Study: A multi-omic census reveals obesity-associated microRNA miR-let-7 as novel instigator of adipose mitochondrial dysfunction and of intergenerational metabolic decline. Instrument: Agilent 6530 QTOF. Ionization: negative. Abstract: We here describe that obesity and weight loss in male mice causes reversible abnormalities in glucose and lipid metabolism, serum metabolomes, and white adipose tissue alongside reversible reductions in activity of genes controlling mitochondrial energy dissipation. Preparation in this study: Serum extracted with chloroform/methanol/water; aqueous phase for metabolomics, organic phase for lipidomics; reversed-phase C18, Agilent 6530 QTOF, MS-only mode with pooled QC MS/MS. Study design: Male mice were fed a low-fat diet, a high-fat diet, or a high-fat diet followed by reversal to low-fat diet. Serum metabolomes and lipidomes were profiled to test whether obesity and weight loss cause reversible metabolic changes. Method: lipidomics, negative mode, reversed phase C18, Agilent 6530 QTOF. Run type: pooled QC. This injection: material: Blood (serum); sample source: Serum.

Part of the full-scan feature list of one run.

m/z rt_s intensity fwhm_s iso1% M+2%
528.983 763 1.0e3 3 - -
308.002 763 9.6e2 2 - -
220.998 763 9.0e2 6 - -
288.010 764 2.0e3 3 - -
223.181 764 1.2e3 2 - -
471.038 764 9.7e2 3 - -
605.004 764 9.7e2 9 - -
276.994 764 9.5e2 3 - -
101.002 764 1.2e3 2 - -
649.011 764 1.8e3 83 - -
321.001 764 1.7e3 16 - -
365.029 764 1.3e3 11 - -
311.168 764 9.5e2 24 - -
1079.975 764 9.2e2 3 60 -
374.996 764 9.0e2 9 - -
225.996 765 1.1e3 8 - -
305.165 765 2.1e3 2 - -
915.011 765 1.0e3 19 - -
198.976 765 1.4e3 21 - -
352.213 765 1.1e3 11 - -
358.994 765 1.1e3 5 - -
301.007 765 9.5e2 1 - -
529.033 765 9.2e2 3 - -
499.037 766 1.4e3 82 - -
529.013 766 1.0e3 2 - -
203.031 766 9.5e2 14 - -
225.021 766 1.1e3 1 - -
240.976 766 1.1e3 2 - -
288.028 766 1.9e3 2 - -
89.025 766 1.0e3 2 - -
217.122 766 9.7e2 3 - -
287.994 767 2.0e3 2 - -
387.188 767 1.7e3 2 - -
279.231 767 1.0e3 8 - -
277.182 767 1.3e3 2 - -
253.032 767 1.2e3 3 - -
240.978 767 1.1e3 4 - -
915.012 768 1.2e3 18 - -
636.014 768 9.2e2 8 - -
113.989 768 1.3e3 31 - -
456.996 768 1.1e3 7 - -
240.098 768 1.5e3 10 - -
341.108 768 1.3e3 13 - -
785.012 768 1.2e3 6 - -
305.165 769 2.2e3 2 - -
225.996 769 1.0e3 7 - -
276.995 769 9.5e2 2 - -
865.024 769 9.2e2 4 - -
248.961 769 1.8e3 29 - -
307.028 769 1.5e3 36 - -
358.997 769 1.0e3 2 - -
523.001 769 1.2e3 31 - -
309.173 769 9.3e2 3 - -
101.001 770 1.2e3 8 - -
611.006 770 1.1e3 4 - -
301.006 770 9.0e2 5 - -
248.960 770 1.6e3 1 - -
159.078 770 1.3e3 3 - -
319.230 770 1.1e3 41 - -
271.088 770 1.1e3 3 - -
467.305 770 1.3e3 21 - -
253.031 770 1.3e3 5 - -
365.031 771 1.4e3 3 - -
121.031 771 1.4e3 16 - -
867.010 771 9.5e2 40 - -
499.041 771 9.2e2 2 - -
305.163 771 2.1e3 2 - -
387.183 771 1.9e3 2 - -
551.217 771 1.1e3 4 - -
225.025 771 9.8e2 5 - -
256.234 771 9.4e2 3 - -
687.005 771 9.1e2 14 - -
469.203 771 1.3e3 1 - -
253.035 771 9.9e2 4 - -
833.010 772 1.4e3 17 - -
438.968 772 1.3e3 17 - -
604.995 772 1.3e3 3 - -
358.992 772 1.2e3 2 - -
848.988 772 9.6e2 17 - -
440.998 772 1.2e3 7 - -
365.027 773 1.4e3 4 - -
613.010 773 9.7e2 14 - -
389.030 773 1.6e3 15 - -
277.184 773 1.5e3 26 - -
356.964 773 9.0e2 3 - -
472.006 773 1.4e3 28 - -
663.043 773 1.0e3 2 - -
253.217 774 1.4e3 19 - -
610.985 774 1.1e3 5 - -
766.983 774 1.1e3 48 - -
309.174 774 1.0e3 6 - -
89.025 774 9.0e2 57 - -
305.166 774 2.2e3 2 - -
649.008 774 1.6e3 2 28 -
253.032 774 1.2e3 14 - -
134.045 774 9.2e2 5 - -
695.007 775 1.0e3 22 - -
937.003 775 9.3e2 21 - -
874.028 775 9.3e2 45 - -
223.141 775 2.2e3 5 - -
265.148 775 1.3e3 23 - -
256.237 775 1.0e3 4 - -
438.972 775 9.9e2 3 - -
422.133 775 9.4e2 2 - -
288.015 775 2.2e3 5 - -
375.179 776 1.0e3 7 - -
389.027 776 1.3e3 2 - -
240.980 776 1.3e3 8 - -
98.940 776 1.0e3 37 - -
225.026 776 9.9e2 2 - -
687.007 776 9.6e2 6 - -
307.997 776 9.2e2 4 - -
288.009 776 2.1e3 3 - -
159.077 776 1.4e3 6 - -
587.000 776 1.4e3 10 - -
113.100 776 1.0e3 2 - -
642.994 776 9.4e2 9 - -
520.967 777 1.3e3 28 - -
605.002 777 1.0e3 5 - -
440.995 777 1.1e3 6 - -
256.235 777 1.1e3 14 - -
456.997 777 1.1e3 17 - -
155.030 777 9.7e2 13 - -
447.021 778 1.8e3 3 - -
335.033 778 1.6e3 29 - -
602.974 778 1.4e3 20 - -
785.006 778 1.2e3 13 - -
693.005 778 9.4e2 6 - -
358.996 779 1.4e3 10 - -
387.236 779 1.2e3 1 - -
520.972 779 1.0e3 2 - -
203.028 779 9.7e2 2 - -
113.102 779 9.3e2 4 - -
113.071 779 1.7e3 8 - -
291.199 780 1.6e3 11 - -
717.035 780 1.0e3 26 - -
159.077 780 1.3e3 2 - -
636.009 780 1.1e3 2 - -
240.978 780 1.1e3 4 - -
422.127 780 9.9e2 8 - -
365.029 780 1.3e3 3 - -
203.031 780 1.2e3 14 - -
305.164 781 2.2e3 12 - -
1037.020 781 1.4e3 39 - -
217.123 781 9.1e2 1 - -
745.032 781 9.3e2 13 - -
504.998 781 9.9e2 24 - -
59.099 782 1.3e3 5 - -
520.968 782 1.1e3 9 - -
466.313 782 9.8e2 6 - -
282.978 782 9.7e2 3 - -
134.047 782 9.3e2 13 - -
613.006 782 1.1e3 13 - -
238.998 782 9.2e2 4 - -
611.000 782 1.2e3 3 - -
663.034 782 1.0e3 8 - -
311.167 782 9.3e2 10 - -
240.983 784 1.4e3 3 - -
956.983 784 1.6e3 55 - -
669.005 784 1.6e3 194 - -
101.003 784 1.4e3 5 - -
546.017 784 1.3e3 3 - -
522.999 784 1.1e3 7 - -
358.990 784 1.0e3 3 - -
785.013 784 1.0e3 8 - -
240.978 784 1.2e3 4 - -
527.445 784 1.0e3 28 - -
447.019 785 1.6e3 4 - -
471.032 785 1.4e3 61 - -
553.035 785 1.3e3 37 - -
225.996 785 1.1e3 9 - -
225.025 785 1.1e3 9 - -
308.000 785 1.1e3 6 - -
528.987 785 1.2e3 3 - -
335.034 785 1.5e3 14 - -
529.033 785 1.0e3 4 - -
612.314 787 1.2e3 17 - -
288.013 787 2.2e3 3 - -
389.029 787 1.5e3 5 - -
833.010 787 1.1e3 17 - -
613.016 787 9.7e2 10 - -
611.007 788 9.9e2 3 - -
159.077 788 1.3e3 7 - -
440.999 788 1.3e3 14 - -
602.976 788 1.3e3 22 - -
113.101 788 9.6e2 6 - -
198.977 788 1.3e3 10 - -
218.009 788 1.2e3 1 - -
341.109 789 1.3e3 13 - -
539.003 789 1.0e3 2 - -
695.011 789 1.0e3 14 - -
636.018 789 9.6e2 11 - -
100.999 789 1.2e3 1 - -
282.976 789 1.2e3 39 - -
551.220 789 1.2e3 5 - -
253.216 789 9.8e2 2 - -
365.028 789 1.3e3 9 - -
955.021 789 1.3e3 2 - -
155.030 789 9.9e2 2 - -
277.186 790 1.7e3 7 - -
225.022 790 1.0e3 6 - -
466.309 790 1.5e3 100 - -
121.033 790 1.2e3 9 - -
358.996 790 1.2e3 6 - -
1079.982 790 9.9e2 29 68 -
375.181 790 9.7e2 6 - -
955.028 791 1.5e3 102 - -
283.030 791 1.4e3 2 - -
209.005 791 1.0e3 10 - -
387.186 791 1.9e3 4 - -
520.967 791 1.2e3 14 - -
283.033 791 1.7e3 12 - -
529.010 791 1.0e3 2 - -
276.992 791 1.4e3 20 - -
635.034 791 1.2e3 36 - -
446.201 791 9.8e2 20 - -
382.012 792 1.5e3 20 - -
785.009 792 1.3e3 44 - -
307.999 792 1.0e3 3 - -
745.034 792 9.4e2 8 - -
528.985 792 1.4e3 2 - -
693.008 792 1.0e3 10 - -
663.038 792 1.0e3 19 - -
319.230 792 9.8e2 5 - -
305.164 793 2.3e3 2 - -
218.009 793 1.8e3 3 - -
113.072 793 1.7e3 5 - -
240.098 793 1.7e3 36 - -
611.004 793 1.3e3 9 - -
98.940 793 9.1e2 7 - -
469.208 793 1.5e3 2 - -
387.236 794 1.2e3 1 - -
438.969 794 1.2e3 93 - -
198.974 794 1.4e3 2 - -
225.994 794 9.5e2 10 - -
197.964 794 9.3e2 23 - -
321.001 794 1.9e3 21 - -
382.010 794 1.3e3 2 - -
240.981 794 1.2e3 8 - -
551.216 794 1.2e3 5 - -
308.001 794 1.0e3 1 - -
358.996 794 9.6e2 2 - -
387.188 794 2.0e3 1 - -
687.002 794 1.2e3 24 - -
248.961 795 2.1e3 88 - -
283.266 795 2.0e3 2 - -
528.999 795 1.3e3 3 - -
198.976 795 1.5e3 15 - -
375.178 795 9.6e2 16 - -
642.996 796 9.6e2 27 - -
440.994 796 1.0e3 4 - -
276.992 796 1.3e3 4 - -
240.979 797 1.3e3 8 - -
983.003 797 1.4e3 46 - -
539.000 797 1.2e3 8 - -
717.038 797 1.1e3 27 - -
319.232 797 9.9e2 8 - -
159.077 797 1.5e3 9 - -
382.013 797 1.3e3 5 - -
1079.984 797 1.1e3 4 57 -
553.032 798 1.3e3 3 - -
113.102 798 1.1e3 2 - -
775.612 798 9.1e2 58 - -
469.207 798 1.6e3 4 - -
417.040 798 1.2e3 2 - -
265.150 798 1.1e3 1 - -
209.006 798 1.0e3 7 - -
113.072 798 1.8e3 2 - -
335.037 799 1.3e3 2 - -
101.018 799 9.5e2 4 - -
365.030 799 1.6e3 9 - -
441.000 799 9.5e2 3 - -
554.006 799 1.0e3 3 - -
915.013 799 1.0e3 23 - -
319.228 799 9.1e2 6 - -
693.005 799 1.1e3 14 - -
265.147 799 1.0e3 4 - -
352.209 799 1.0e3 1 - -
1037.015 800 1.0e3 1 - -
387.184 800 2.0e3 4 - -
59.098 800 1.3e3 4 - -
253.030 800 1.2e3 10 - -
783.025 801 1.4e3 90 - -
358.995 801 1.3e3 11 - -
225.024 801 9.3e2 2 - -
636.012 801 1.1e3 9 - -
101.001 801 1.3e3 9 - -
159.111 801 9.2e2 4 - -
223.141 802 2.3e3 33 - -
1079.982 802 1.0e3 15 - -
469.205 802 1.4e3 2 - -
283.034 802 1.3e3 5 - -
528.999 802 1.3e3 3 - -
937.003 802 1.1e3 17 - -
766.982 802 1.1e3 33 - -
605.001 802 1.1e3 31 - -
613.009 802 9.7e2 8 - -
307.999 803 1.3e3 21 - -
240.096 803 1.2e3 3 - -
227.201 803 1.0e3 9 - -
276.991 803 1.3e3 10 - -
253.217 803 1.2e3 11 - -
464.137 803 9.6e2 13 - -
113.103 803 9.6e2 3 - -
134.048 803 9.1e2 6 - -
610.998 803 1.4e3 3 - -
283.030 803 1.4e3 3 - -
311.168 803 9.6e2 4 - -
113.072 804 1.8e3 6 - -
308.003 804 9.7e2 3 - -
581.039 804 1.2e3 41 - -
538.997 804 1.1e3 4 - -
365.029 804 1.2e3 4 - -
256.239 804 1.0e3 8 - -
240.982 805 1.2e3 3 - -
531.468 805 9.8e2 54 - -
440.996 805 1.3e3 22 - -
277.184 805 1.7e3 66 - -
265.147 805 1.2e3 6 - -
806.997 805 9.1e2 21 - -
383.174 806 1.6e3 70 - -
833.004 806 1.1e3 3 - -
687.006 806 9.9e2 5 - -
531.014 806 9.2e2 3 - -
256.236 806 1.0e3 9 - -
225.997 806 9.7e2 11 - -
240.978 806 1.4e3 1 - -
633.225 806 9.6e2 2 - -
282.252 806 9.2e2 33 - -
410.314 806 9.0e2 13 - -
539.004 807 1.0e3 5 - -
121.031 807 1.6e3 26 - -
529.001 807 1.2e3 3 - -
155.029 807 9.1e2 1 - -
198.975 807 1.4e3 18 - -
283.264 807 2.3e3 67 - -
282.976 807 1.4e3 27 - -
867.010 807 9.3e2 5 - -
240.980 808 1.1e3 3 - -
531.466 808 9.0e2 7 - -
119.124 808 2.2e3 5 - -
473.399 808 1.1e3 31 - -
447.012 808 1.5e3 1 - -
538.999 808 1.2e3 18 - -
253.216 808 1.0e3 6 - -
687.006 808 9.4e2 4 - -
159.077 808 1.5e3 3 - -
203.033 808 1.0e3 11 - -
382.014 809 1.4e3 15 - -
523.000 809 1.3e3 19 - -
101.017 809 1.0e3 2 - -
225.994 809 9.8e2 1 - -
471.033 809 1.5e3 16 - -
225.025 809 1.4e3 7 - -
775.000 809 9.5e2 6 - -
469.203 809 1.7e3 8 - -
446.980 810 1.5e3 2 - -
813.016 810 1.2e3 52 - -
604.996 810 1.0e3 4 - -
309.173 810 9.2e2 4 - -
271.084 810 1.1e3 16 - -
611.006 811 1.3e3 4 - -
139.007 811 9.1e2 5 - -
218.008 811 1.3e3 3 - -
520.971 811 1.2e3 7 - -
718.019 811 1.0e3 26 - -
504.997 811 9.5e2 11 - -
554.010 812 1.4e3 40 - -
1176.779 812 1.2e3 67 - -
271.087 812 9.7e2 5 - -
529.006 812 1.2e3 2 - -
551.218 812 1.3e3 9 - -
447.033 813 1.4e3 2 31 59
113.071 813 1.8e3 3 - -
121.030 813 1.3e3 10 - -
113.104 813 9.6e2 2 - -
265.147 814 1.1e3 8 - -
203.032 814 1.0e3 11 - -
240.978 814 1.8e3 11 - -
335.034 814 1.5e3 45 - -
613.009 814 9.3e2 13 - -
159.077 814 1.4e3 3 - -
341.109 814 1.1e3 21 - -
389.033 814 1.4e3 2 - -
745.037 814 9.2e2 3 - -
283.035 815 1.5e3 7 - -
447.014 815 1.6e3 2 - -
365.032 815 1.3e3 6 - -
321.001 815 1.7e3 22 - -
253.217 815 1.0e3 13 - -
160.976 816 1.6e3 109 - -
225.996 816 9.1e2 7 - -
602.975 816 1.4e3 48 - -
300.010 817 1.5e3 32 - -
813.023 817 9.7e2 5 - -
695.009 817 9.5e2 21 - -
113.072 818 1.7e3 4 - -
472.006 818 1.5e3 43 - -
113.100 818 9.2e2 7 - -
447.022 818 1.6e3 1 - -
